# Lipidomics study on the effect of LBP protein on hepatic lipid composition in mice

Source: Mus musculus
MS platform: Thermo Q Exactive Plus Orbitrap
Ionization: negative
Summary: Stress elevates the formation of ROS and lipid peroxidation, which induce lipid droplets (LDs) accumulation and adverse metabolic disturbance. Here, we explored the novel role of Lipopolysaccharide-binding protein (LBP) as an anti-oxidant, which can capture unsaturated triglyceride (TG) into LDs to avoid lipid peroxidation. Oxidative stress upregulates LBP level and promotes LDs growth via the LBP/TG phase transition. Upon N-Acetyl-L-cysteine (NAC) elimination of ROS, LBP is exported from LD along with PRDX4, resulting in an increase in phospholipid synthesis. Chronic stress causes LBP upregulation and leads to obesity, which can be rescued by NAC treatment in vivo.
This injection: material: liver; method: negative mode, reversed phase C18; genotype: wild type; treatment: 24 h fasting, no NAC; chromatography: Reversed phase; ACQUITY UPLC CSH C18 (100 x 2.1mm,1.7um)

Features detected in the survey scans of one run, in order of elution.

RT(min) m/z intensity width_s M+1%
7.30 771.5184 2.5e7 7 47
7.30 848.5452 1.0e7 10 51
7.30 632.4937 1.6e6 7 35
7.32 745.5507 2.0e6 7 47
7.44 806.4982 3.0e6 29 52
7.44 734.4774 1.2e6 7 45
7.46 793.5031 8.6e6 7 52
7.46 798.5302 2.8e6 7 49
7.48 857.5188 1.2e8 7 50
7.48 925.5072 2.0e6 8 54
7.48 1716.0426 1.4e6 6 121
7.48 214.3797 1.3e6 7 14
7.51 231.9313 2.8e6 17 -
7.53 874.5607 2.0e7 8 56
7.53 736.4930 1.1e6 8 61
7.58 810.5086 3.8e6 6 50
7.58 821.5336 2.3e6 7 59
7.58 819.5188 2.2e6 7 53
7.58 818.5565 1.3e6 7 50
7.60 883.5344 2.4e7 8 53
7.60 760.4926 1.7e7 7 49
7.60 824.5456 1.1e7 7 50
7.60 797.5348 1.3e6 8 -
7.64 833.5192 5.9e7 7 48
7.64 848.5452 9.5e6 8 50
7.64 774.5296 8.5e6 7 43
7.64 248.9730 1.8e6 172 -
7.67 901.5058 1.1e6 8 49
7.74 836.5454 7.4e6 5 48
7.76 859.5343 1.3e7 7 49
7.78 769.5030 1.0e7 7 48
7.78 733.5507 3.2e6 7 46
7.80 800.5452 3.3e7 12 50
7.80 782.4985 1.8e6 22 46
7.83 850.5607 3.2e7 7 54
7.83 786.5085 3.1e7 7 51
7.87 824.5458 1.3e7 8 49
7.87 795.5188 1.9e6 8 43
7.90 876.5759 1.4e6 8 57
7.90 602.4831 1.2e6 7 39
7.92 736.4930 1.1e7 7 46
7.92 823.5502 2.1e6 7 -
7.94 760.4926 1.4e7 7 48
7.96 745.5031 3.2e7 7 44
8.03 826.5608 8.0e7 7 50
8.03 771.5187 5.2e6 10 49
8.03 894.5483 1.7e6 11 48
8.03 1608.1218 1.0e6 6 103
8.06 748.4921 5.6e6 7 46
8.06 812.5464 4.5e6 7 49
8.08 871.5345 1.1e7 8 50
8.08 733.4819 1.4e6 11 46
8.10 712.4927 6.6e6 7 41
8.10 1191.7709 1.3e6 5 81
8.10 915.6001 1.2e6 5 57
8.15 762.5083 1.6e7 7 47
8.15 773.5339 7.4e6 5 42
8.17 736.4928 9.6e6 7 47
8.17 774.5073 1.5e6 7 51
8.17 838.5609 1.3e6 10 55
8.22 800.5451 6.0e7 5 47
8.22 868.5322 1.5e6 5 -
8.24 788.5471 1.3e7 6 47
8.24 847.5344 1.2e6 6 55
8.26 815.5317 1.4e6 6 55
8.31 850.5605 4.8e8 8 52
8.31 1656.1225 1.6e7 7 98
8.31 212.6401 5.4e6 8 16
8.31 790.5388 3.2e6 5 49
8.31 212.8909 2.8e6 8 -
8.33 212.6467 2.3e6 8 16
8.33 924.5609 1.9e6 14 51
8.33 212.8975 1.2e6 8 -
8.35 909.5506 4.7e6 12 64
8.35 918.5486 1.8e6 12 -
8.38 814.5630 1.4e6 10 58
8.40 747.5664 3.7e7 7 46
8.40 1553.1273 1.1e6 5 107
8.42 876.5766 4.8e7 7 55
8.44 894.5505 1.4e8 7 54
8.44 738.5085 3.4e7 10 47
8.44 709.4818 3.7e6 7 42
8.44 788.5223 3.3e6 7 46
8.44 773.5350 3.1e6 7 42
8.44 531.3499 2.9e6 5 29
8.44 770.5127 2.4e6 7 -
8.44 950.5779 2.1e6 6 44
8.44 724.4933 2.0e6 7 39
8.44 223.6376 1.6e6 7 -
8.44 799.5504 1.3e6 8 -
8.44 838.5390 1.3e6 4 -
8.44 675.5207 1.2e6 7 40
8.44 844.5511 1.2e6 6 56
8.44 911.5580 1.2e6 11 28
8.44 869.5828 1.1e6 4 42
8.44 760.4903 1.1e6 7 46
8.47 762.5083 2.5e7 5 46
8.47 750.5050 4.8e6 5 45
8.47 816.5782 2.8e6 5 51
8.47 771.5179 2.1e6 7 43
